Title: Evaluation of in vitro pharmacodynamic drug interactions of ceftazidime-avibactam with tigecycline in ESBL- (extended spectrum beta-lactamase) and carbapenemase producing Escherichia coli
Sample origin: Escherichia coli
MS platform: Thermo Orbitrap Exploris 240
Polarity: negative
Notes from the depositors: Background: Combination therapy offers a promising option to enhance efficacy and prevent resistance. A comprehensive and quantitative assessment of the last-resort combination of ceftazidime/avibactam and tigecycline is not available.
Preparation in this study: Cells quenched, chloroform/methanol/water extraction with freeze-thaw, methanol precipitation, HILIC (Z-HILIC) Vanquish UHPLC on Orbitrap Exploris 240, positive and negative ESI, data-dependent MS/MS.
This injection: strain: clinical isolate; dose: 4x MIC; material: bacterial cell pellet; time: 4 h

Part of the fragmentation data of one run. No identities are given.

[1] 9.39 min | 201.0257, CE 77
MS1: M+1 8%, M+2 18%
strong (>30%): 59.014
medium (5-30%): 157.037 119.017
weak (<5%): 201.025

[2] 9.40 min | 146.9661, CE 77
strong (>30%): 61.988
weak (<5%): 45.994

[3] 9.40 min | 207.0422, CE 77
strong (>30%): 61.988
medium (5-30%): 122.065 76.032

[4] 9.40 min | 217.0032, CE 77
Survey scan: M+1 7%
strong (>30%): 59.014
medium (5-30%): 217.004 174.993
weak (<5%): 127.064

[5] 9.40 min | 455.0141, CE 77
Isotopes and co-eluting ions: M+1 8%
strong (>30%): 141.017 127.001 80.886 65.979 59.014

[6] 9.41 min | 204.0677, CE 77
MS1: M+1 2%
strong (>30%): 122.065 76.032
medium (5-30%): 182.540 151.429 141.555 97.235 63.694 57.436
weak (<5%): 94.841 58.558

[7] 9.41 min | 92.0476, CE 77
strong (>30%): 92.048
medium (5-30%): 65.015 49.654

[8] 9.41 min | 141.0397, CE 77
strong (>30%): 59.014

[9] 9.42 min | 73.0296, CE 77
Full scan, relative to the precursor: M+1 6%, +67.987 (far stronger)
strong (>30%): 73.030
medium (5-30%): 43.003

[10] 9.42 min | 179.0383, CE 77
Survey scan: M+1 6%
strong (>30%): 54.524

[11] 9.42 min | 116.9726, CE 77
strong (>30%): 99.926 83.987 73.030 59.014

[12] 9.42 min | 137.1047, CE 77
strong (>30%): 137.105
medium (5-30%): 94.129 76.970

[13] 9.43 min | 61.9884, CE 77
strong (>30%): 61.988
medium (5-30%): 45.994

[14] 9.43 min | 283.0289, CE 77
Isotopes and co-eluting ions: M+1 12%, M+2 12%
strong (>30%): 201.025 59.014
medium (5-30%): 157.036 84.030

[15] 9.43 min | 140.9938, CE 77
strong (>30%): 59.014

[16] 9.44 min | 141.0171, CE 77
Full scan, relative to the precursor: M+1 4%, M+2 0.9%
strong (>30%): 59.014

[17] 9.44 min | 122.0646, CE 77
strong (>30%): 76.032
medium (5-30%): 122.065 61.989

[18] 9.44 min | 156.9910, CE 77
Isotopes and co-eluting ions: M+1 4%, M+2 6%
strong (>30%): 59.014
weak (<5%): 117.006 115.554 90.154 52.703 40.480 40.161

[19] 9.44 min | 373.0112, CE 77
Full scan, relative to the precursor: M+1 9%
strong (>30%): 127.002 59.014
medium (5-30%): 206.264 141.017 121.122 71.079

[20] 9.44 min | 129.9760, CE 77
strong (>30%): 61.988

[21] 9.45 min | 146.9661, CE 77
strong (>30%): 61.988
weak (<5%): 45.994

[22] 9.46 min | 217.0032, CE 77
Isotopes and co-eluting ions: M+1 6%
strong (>30%): 174.993 59.014
medium (5-30%): 217.003
weak (<5%): 208.664

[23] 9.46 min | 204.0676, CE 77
strong (>30%): 122.064 76.032
medium (5-30%): 102.455 60.420 59.014

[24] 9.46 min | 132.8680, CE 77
strong (>30%): 132.868
medium (5-30%): 96.363 52.531 49.115 40.484

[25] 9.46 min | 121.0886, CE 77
strong (>30%): 121.088
medium (5-30%): 76.031

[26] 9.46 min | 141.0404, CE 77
strong (>30%): 59.014

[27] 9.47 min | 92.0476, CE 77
strong (>30%): 92.048
medium (5-30%): 65.015 62.576 52.516 51.139
weak (<5%): 47.120

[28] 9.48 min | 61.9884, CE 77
strong (>30%): 61.988
medium (5-30%): 45.994

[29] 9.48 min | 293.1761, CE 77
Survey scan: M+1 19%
strong (>30%): 236.106 221.155 220.146
medium (5-30%): 219.078 141.845 70.892

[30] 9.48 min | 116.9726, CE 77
strong (>30%): 108.931 99.926 73.030 59.014

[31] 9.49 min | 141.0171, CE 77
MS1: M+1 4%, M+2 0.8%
strong (>30%): 59.014

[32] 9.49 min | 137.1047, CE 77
strong (>30%): 137.105
medium (5-30%): 103.125 66.052 59.014

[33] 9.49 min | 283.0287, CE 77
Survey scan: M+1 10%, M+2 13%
strong (>30%): 201.027 59.014
medium (5-30%): 157.039 57.947

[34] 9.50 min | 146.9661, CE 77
strong (>30%): 61.988
weak (<5%): 45.994

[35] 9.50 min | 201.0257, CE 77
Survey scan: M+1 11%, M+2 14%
strong (>30%): 59.014
medium (5-30%): 201.026 157.036

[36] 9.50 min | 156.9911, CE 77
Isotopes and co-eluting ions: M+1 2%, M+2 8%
strong (>30%): 59.014
weak (<5%): 106.303 89.150 84.617 68.785

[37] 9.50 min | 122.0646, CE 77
strong (>30%): 76.032
medium (5-30%): 122.065 61.989
weak (<5%): 120.033 96.871 70.054

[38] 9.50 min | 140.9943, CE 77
strong (>30%): 59.014

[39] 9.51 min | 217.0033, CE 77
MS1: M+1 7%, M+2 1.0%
strong (>30%): 59.014
medium (5-30%): 217.003 174.993
weak (<5%): 115.445 91.656

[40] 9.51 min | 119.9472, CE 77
strong (>30%): 61.988
medium (5-30%): 52.508

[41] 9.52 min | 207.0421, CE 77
strong (>30%): 61.988
medium (5-30%): 122.065 76.032
weak (<5%): 101.151 91.714 86.623 74.259

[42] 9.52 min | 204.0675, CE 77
strong (>30%): 122.065 76.032
medium (5-30%): 147.798 86.756 83.553 78.021

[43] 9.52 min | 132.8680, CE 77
strong (>30%): 132.868
medium (5-30%): 40.438

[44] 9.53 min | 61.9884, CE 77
strong (>30%): 61.988
medium (5-30%): 45.994

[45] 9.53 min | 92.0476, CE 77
strong (>30%): 92.048
medium (5-30%): 65.015 61.242 53.094 50.126 48.122 43.896 43.291

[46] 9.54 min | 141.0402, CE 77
strong (>30%): 59.014

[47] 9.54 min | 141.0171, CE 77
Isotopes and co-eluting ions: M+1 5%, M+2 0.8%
strong (>30%): 59.014

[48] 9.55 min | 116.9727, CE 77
strong (>30%): 103.990 99.926 87.097 73.030 59.014

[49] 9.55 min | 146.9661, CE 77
strong (>30%): 61.988
weak (<5%): 45.994

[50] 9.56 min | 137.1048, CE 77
strong (>30%): 137.105
medium (5-30%): 94.981 76.970 75.953

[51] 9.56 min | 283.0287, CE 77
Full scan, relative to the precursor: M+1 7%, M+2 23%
strong (>30%): 201.026 59.014
medium (5-30%): 157.037 134.852 83.942

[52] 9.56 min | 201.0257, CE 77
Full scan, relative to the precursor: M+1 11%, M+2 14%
strong (>30%): 59.014
medium (5-30%): 201.026 157.036

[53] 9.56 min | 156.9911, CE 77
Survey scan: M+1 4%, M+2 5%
strong (>30%): 59.014
medium (5-30%): 49.869
weak (<5%): 116.466 61.412 60.693 53.259 47.530 43.181

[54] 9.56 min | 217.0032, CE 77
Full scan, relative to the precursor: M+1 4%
strong (>30%): 59.014
medium (5-30%): 217.003 174.993
weak (<5%): 79.061

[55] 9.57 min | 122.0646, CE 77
strong (>30%): 76.032 61.989
medium (5-30%): 122.065

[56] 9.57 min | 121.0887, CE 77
strong (>30%): 121.089
medium (5-30%): 117.522 93.663 42.098 41.633

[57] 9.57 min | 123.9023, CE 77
strong (>30%): 123.902
medium (5-30%): 94.030 81.443 78.138 67.293 64.679 52.722 47.852 45.735

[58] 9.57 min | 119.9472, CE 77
strong (>30%): 61.988
medium (5-30%): 86.564 58.801 57.795 40.082

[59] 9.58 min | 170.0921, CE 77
strong (>30%): 170.090 153.066 122.527 57.356 52.341 44.851

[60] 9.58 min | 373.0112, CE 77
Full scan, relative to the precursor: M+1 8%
strong (>30%): 338.302 141.017 81.970 59.014

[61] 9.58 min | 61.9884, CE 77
strong (>30%): 61.988
medium (5-30%): 45.994

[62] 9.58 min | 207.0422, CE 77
strong (>30%): 61.988
medium (5-30%): 122.065 94.744 63.418 58.116

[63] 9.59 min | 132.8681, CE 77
strong (>30%): 132.868
medium (5-30%): 101.437 50.266

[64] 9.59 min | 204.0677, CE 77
strong (>30%): 122.065 109.870 76.032
medium (5-30%): 148.998

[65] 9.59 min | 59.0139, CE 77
strong (>30%): 59.014 48.053

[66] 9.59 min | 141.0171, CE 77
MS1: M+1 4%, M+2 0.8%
strong (>30%): 59.014

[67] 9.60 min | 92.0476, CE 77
strong (>30%): 92.048
medium (5-30%): 80.479 65.015 55.739 43.641

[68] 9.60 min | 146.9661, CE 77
strong (>30%): 61.988
weak (<5%): 45.993

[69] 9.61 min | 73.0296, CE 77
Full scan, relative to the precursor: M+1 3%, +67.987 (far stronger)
strong (>30%): 73.030
medium (5-30%): 40.677

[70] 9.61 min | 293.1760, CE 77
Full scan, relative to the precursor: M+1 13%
strong (>30%): 236.105 221.155 220.146
medium (5-30%): 274.880 94.938 61.967

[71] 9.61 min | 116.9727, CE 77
strong (>30%): 99.926 73.030 61.181 57.241 52.629 51.586 47.083 44.209

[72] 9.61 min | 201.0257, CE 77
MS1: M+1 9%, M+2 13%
strong (>30%): 59.014
medium (5-30%): 201.025 157.036

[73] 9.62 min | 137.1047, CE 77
strong (>30%): 137.105
medium (5-30%): 94.980 44.721

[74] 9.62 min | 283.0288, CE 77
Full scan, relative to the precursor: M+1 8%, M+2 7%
strong (>30%): 201.027 59.014
medium (5-30%): 202.144 93.947 56.015

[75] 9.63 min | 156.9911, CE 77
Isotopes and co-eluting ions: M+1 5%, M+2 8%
strong (>30%): 59.014
weak (<5%): 59.054

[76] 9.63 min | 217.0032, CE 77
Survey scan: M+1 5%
strong (>30%): 59.014
medium (5-30%): 217.005 174.993
weak (<5%): 74.033

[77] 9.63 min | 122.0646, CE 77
strong (>30%): 76.032 61.989
medium (5-30%): 122.065 57.049

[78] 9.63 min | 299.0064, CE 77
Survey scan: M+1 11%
strong (>30%): 225.133 217.003 185.201 174.994 59.014
medium (5-30%): 156.054

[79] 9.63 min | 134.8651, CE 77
strong (>30%): 134.866
medium (5-30%): 117.911 90.216
weak (<5%): 112.697 109.129

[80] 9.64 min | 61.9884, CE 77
strong (>30%): 61.988
medium (5-30%): 45.994

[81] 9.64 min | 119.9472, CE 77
strong (>30%): 61.988
medium (5-30%): 62.136
weak (<5%): 105.338 51.885

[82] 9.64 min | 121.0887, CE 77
strong (>30%): 121.088
medium (5-30%): 86.765 69.837

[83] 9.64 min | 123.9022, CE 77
strong (>30%): 123.902
medium (5-30%): 103.126 63.938 51.961

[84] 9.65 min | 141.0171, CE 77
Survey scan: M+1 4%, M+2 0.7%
strong (>30%): 59.014

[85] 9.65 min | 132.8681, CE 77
strong (>30%): 132.868
weak (<5%): 118.562 41.910

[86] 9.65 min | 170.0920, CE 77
strong (>30%): 153.066 106.399 95.410 70.602 48.309

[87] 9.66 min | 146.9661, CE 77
strong (>30%): 61.988
weak (<5%): 45.994

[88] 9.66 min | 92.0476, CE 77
strong (>30%): 92.048
medium (5-30%): 85.248 74.501 65.015 52.802 46.161

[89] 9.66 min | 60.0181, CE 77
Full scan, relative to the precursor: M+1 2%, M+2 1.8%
strong (>30%): 60.017

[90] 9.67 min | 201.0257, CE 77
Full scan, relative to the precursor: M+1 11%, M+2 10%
strong (>30%): 59.014
medium (5-30%): 201.027 157.036
weak (<5%): 108.105

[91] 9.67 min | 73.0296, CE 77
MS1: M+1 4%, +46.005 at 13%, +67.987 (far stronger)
strong (>30%): 73.030
medium (5-30%): 61.016
